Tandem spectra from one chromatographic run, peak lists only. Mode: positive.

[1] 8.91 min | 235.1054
strong (>30%): 151.0381 235.1048
medium (5-30%): 111.0528
weak (<5%): 152.0414

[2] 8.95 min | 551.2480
strong (>30%): 184.0723 325.2331 469.3109
medium (5-30%): 86.0957 163.0148 230.9922 249.0023 326.2361 470.3140 471.3200

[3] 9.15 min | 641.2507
strong (>30%): 305.1555 367.1117 513.3366
medium (5-30%): 109.1004 184.0721 227.1988 323.0839 429.3154 473.3370 561.3863

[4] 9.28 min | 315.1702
strong (>30%): 154.1078 170.0849 315.1697
medium (5-30%): 171.0884
weak (<5%): 114.9607 115.9670 153.1017 155.1115 181.0859 186.1641

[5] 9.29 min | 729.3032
strong (>30%): 601.3884
medium (5-30%): 184.0721 305.1548 415.0558 649.4464
weak (<5%): 287.1469 367.1129 543.2069 601.5093 602.3939

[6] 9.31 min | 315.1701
strong (>30%): 154.1075 170.0845 315.1688
weak (<5%): 114.9604 115.9668 116.9729 153.1012 181.0855 186.1637 283.1123

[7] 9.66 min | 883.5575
strong (>30%): 883.5540

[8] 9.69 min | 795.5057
strong (>30%): 795.5034

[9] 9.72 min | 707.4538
strong (>30%): 707.4511

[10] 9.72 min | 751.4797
strong (>30%): 751.4763
weak (<5%): 184.0722

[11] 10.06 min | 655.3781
strong (>30%): 455.1619 575.4086 655.3746
medium (5-30%): 367.1102 411.1361 456.1653 487.3564 513.3715 576.4119 637.3636

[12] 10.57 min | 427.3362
strong (>30%): 427.3397
weak (<5%): 71.0848 85.1003 89.0588 124.9987 133.0848 169.0248 231.0611

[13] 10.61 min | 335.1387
strong (>30%): 265.0602
medium (5-30%): 335.1346
weak (<5%): 71.0848

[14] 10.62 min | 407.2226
strong (>30%): 266.0637 267.0659 336.1414 337.1440 407.2209
medium (5-30%): 71.0848 265.0602
weak (<5%): 72.0881 335.1393 389.2811

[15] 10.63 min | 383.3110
strong (>30%): 383.3105
weak (<5%): 71.0848 85.1003 89.0588 98.9832 187.0352

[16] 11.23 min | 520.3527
strong (>30%): 335.1382 405.2159 406.2192
medium (5-30%): 336.1416 475.2936 476.2973
weak (<5%): 89.0588 133.0848 227.1991 265.0606

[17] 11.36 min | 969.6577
strong (>30%): 323.0839 367.1099 411.1358 455.1612 487.3572 531.3830 575.4084 619.4337 969.6528
medium (5-30%): 499.1863

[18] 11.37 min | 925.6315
strong (>30%): 323.0839 367.1096 411.1352 455.1613 487.3565 531.3814 575.4074 925.6267
medium (5-30%): 443.3304 619.4340

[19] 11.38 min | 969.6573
strong (>30%): 323.0828 367.1083 411.1343 455.1601 487.3545 499.1858 531.3802 575.4059 619.4311 969.6505

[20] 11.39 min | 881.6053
strong (>30%): 323.0841 367.1100 411.1355 443.3310 455.1620 487.3567 531.3818 575.4081 881.6002
medium (5-30%): 279.0580

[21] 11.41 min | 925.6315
strong (>30%): 323.0838 367.1095 411.1356 443.3307 455.1612 487.3565 531.3818 575.4074 925.6271
medium (5-30%): 619.4328

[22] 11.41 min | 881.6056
strong (>30%): 323.0838 367.1097 411.1358 443.3305 455.1617 487.3564 531.3817 575.4083 881.5988
medium (5-30%): 279.0579

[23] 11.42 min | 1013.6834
strong (>30%): 323.0838 367.1093 411.1353 455.1610 487.3562 499.1873 531.3820 575.4072 619.4336 1013.6796

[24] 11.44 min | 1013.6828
strong (>30%): 323.0842 367.1096 411.1360 455.1618 487.3562 531.3834 575.4081 619.4339 1013.6787
medium (5-30%): 499.1873

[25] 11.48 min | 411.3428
strong (>30%): 411.3425
weak (<5%): 61.8901 72.9197 145.0553 323.0856 331.1717 366.6947 367.1111 383.1069 393.2905

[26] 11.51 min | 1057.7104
strong (>30%): 323.0833 367.1095 411.1354 455.1624 487.3559 499.1882 531.3826 575.4086 619.4327 1057.7056

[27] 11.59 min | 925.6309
strong (>30%): 323.0841 367.1102 411.1357 443.3308 455.1616 487.3565 531.3824 575.4086 619.4326 925.6282

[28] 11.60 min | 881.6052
strong (>30%): 323.0839 367.1100 411.1356 443.3315 455.1614 487.3560 531.3821 575.4080 881.5981
medium (5-30%): 279.0580

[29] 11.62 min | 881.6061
strong (>30%): 323.0845 367.1101 411.1360 443.3311 487.3575 531.3831 575.4084 881.5991
medium (5-30%): 279.0572 455.1622

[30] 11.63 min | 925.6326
strong (>30%): 323.0843 367.1099 411.1360 455.1628 487.3565 531.3834 575.4084 925.6285
medium (5-30%): 443.3316 619.4349

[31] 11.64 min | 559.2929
strong (>30%): 559.2907

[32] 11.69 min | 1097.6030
strong (>30%): 559.2913 560.2936 561.2964
medium (5-30%): 467.2248 860.5671

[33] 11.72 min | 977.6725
strong (>30%): 977.6669
weak (<5%): 977.9176

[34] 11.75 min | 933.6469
strong (>30%): 933.6410
weak (<5%): 659.3548

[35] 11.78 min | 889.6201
strong (>30%): 889.6162
weak (<5%): 889.7643 889.8336

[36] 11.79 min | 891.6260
strong (>30%): 891.6221
medium (5-30%): 889.6153

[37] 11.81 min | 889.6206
strong (>30%): 889.6152
weak (<5%): 889.8323

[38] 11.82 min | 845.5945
strong (>30%): 845.5898
weak (<5%): 845.7900

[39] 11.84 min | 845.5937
strong (>30%): 845.5908
weak (<5%): 845.7280 845.7924

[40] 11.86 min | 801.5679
strong (>30%): 801.5646
weak (<5%): 801.6919 801.7488

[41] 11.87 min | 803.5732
strong (>30%): 801.5641 803.5699

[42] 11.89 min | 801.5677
strong (>30%): 801.5646
weak (<5%): 801.6912

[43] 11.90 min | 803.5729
strong (>30%): 803.5699
weak (<5%): 55.0320 86.9059 147.1950 168.0485 263.7095 467.4037 491.6692 676.8294 779.1668

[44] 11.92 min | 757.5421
strong (>30%): 757.5385
weak (<5%): 557.3603

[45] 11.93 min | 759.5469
strong (>30%): 757.5378 759.5439

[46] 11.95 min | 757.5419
strong (>30%): 757.5385
weak (<5%): 557.3632

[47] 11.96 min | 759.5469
strong (>30%): 759.5444
weak (<5%): 74.0354 164.1236 221.2361 259.1135 278.7593 446.5104 582.2983 609.1357 671.7975

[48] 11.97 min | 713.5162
strong (>30%): 713.5133
weak (<5%): 513.3372

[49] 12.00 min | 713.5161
strong (>30%): 713.5130
weak (<5%): 513.3343

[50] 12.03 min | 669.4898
strong (>30%): 669.4868
weak (<5%): 469.3101

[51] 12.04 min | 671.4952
strong (>30%): 670.4896 671.4924

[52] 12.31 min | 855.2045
strong (>30%): 629.4121 855.2010
medium (5-30%): 51.9385 91.9889 257.8728 277.7110 399.2474 556.8835 692.9413 783.9410

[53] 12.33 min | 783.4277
strong (>30%): 555.2166 783.4235
medium (5-30%): 270.9840 273.1782 329.0258 556.2199
weak (<5%): 230.9919 274.1799 288.9946 453.2790

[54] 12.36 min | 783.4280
strong (>30%): 555.2173 783.4244
medium (5-30%): 270.9844 273.1784 329.0258 556.2204
weak (<5%): 230.9914 288.9945 453.2773 557.2168

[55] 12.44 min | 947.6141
strong (>30%): 947.6086
weak (<5%): 72.9729 133.0847 169.0246 291.6897 293.2475 370.8282 380.6633 401.7918 870.9394

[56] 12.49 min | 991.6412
strong (>30%): 991.6334
weak (<5%): 121.8345 224.1432 227.1987 254.9690 410.8665 467.4825 588.8323 753.2993 895.4843

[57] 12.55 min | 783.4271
strong (>30%): 555.2160 783.4219
medium (5-30%): 227.1988 270.9834 273.1776 329.0240 556.2195
weak (<5%): 228.2003 230.9907 453.2777

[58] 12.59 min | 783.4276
strong (>30%): 555.2160 783.4223
medium (5-30%): 270.9834 273.1771 329.0246 556.2193
weak (<5%): 227.1983 230.9908 256.2329 288.9933

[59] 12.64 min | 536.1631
strong (>30%): 167.0540 299.0591
medium (5-30%): 91.0563 149.0436 223.0617 239.0928 281.0481 344.9733 359.0254 415.0330

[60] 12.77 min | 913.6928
strong (>30%): 613.4240 913.6881
medium (5-30%): 614.4236
weak (<5%): 78.0297 113.0740 169.0967 311.2440 555.4081 647.6143 821.8943

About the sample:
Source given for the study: environmental samples
Mass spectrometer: LTQ Orbitrap Elite
Sample: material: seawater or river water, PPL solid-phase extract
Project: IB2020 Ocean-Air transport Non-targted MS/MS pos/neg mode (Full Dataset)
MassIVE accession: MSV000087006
